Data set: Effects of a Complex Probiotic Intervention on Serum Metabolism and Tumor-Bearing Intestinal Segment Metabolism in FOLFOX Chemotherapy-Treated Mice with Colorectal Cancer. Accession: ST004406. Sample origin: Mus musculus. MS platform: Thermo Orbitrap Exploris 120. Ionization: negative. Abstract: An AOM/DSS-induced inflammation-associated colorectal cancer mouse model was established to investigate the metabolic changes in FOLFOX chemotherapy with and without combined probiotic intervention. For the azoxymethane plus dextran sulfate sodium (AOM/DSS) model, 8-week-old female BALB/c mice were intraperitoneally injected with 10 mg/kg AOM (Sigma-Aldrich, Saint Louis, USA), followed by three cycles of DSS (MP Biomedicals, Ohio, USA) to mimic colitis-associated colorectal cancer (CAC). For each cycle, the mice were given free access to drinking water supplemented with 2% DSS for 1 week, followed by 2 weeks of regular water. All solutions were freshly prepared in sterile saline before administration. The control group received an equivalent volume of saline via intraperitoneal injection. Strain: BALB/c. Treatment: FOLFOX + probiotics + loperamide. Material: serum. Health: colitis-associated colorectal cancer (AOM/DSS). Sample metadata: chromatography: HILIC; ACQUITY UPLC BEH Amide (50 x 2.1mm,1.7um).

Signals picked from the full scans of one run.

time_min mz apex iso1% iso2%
1.71 82.393 2.6e5 - -
1.71 105.019 2.5e5 - -
1.71 226.056 2.4e5 - -
1.71 154.036 2.1e5 - -
1.71 187.018 1.5e5 - -
1.73 163.060 1.3e6 - -
1.73 293.175 1.3e6 - -
1.73 87.045 8.0e5 - -
1.73 131.034 7.9e5 - -
1.73 345.169 5.2e5 - -
1.73 923.592 3.9e5 58 -
1.73 80.391 3.5e5 - -
1.73 520.374 3.2e5 - -
1.73 819.490 3.1e5 - -
1.73 893.582 3.0e5 - -
1.73 859.600 2.7e5 - -
1.73 841.639 2.4e5 - -
1.73 488.090 2.1e5 - -
1.73 87.511 2.1e5 - -
1.73 89.512 1.2e5 - -
1.74 785.577 7.4e5 48 -
1.74 129.055 5.8e5 - -
1.74 739.620 5.3e5 - -
1.74 593.370 4.6e5 - -
1.74 275.102 3.6e5 - -
1.74 87.735 3.4e5 - -
1.74 546.390 2.8e5 - -
1.74 329.151 2.8e5 - -
1.74 542.335 2.6e5 - -
1.74 251.095 2.5e5 - -
1.74 214.995 2.0e5 - -
1.74 190.035 1.8e5 - -
1.75 775.593 1.8e6 59 -
1.75 580.862 6.9e5 - -
1.75 835.511 6.4e5 - -
1.75 744.561 5.7e5 - -
1.75 869.670 5.4e5 - -
1.75 594.378 4.5e5 94 -
1.75 773.575 3.8e5 - -
1.75 381.145 2.8e5 - -
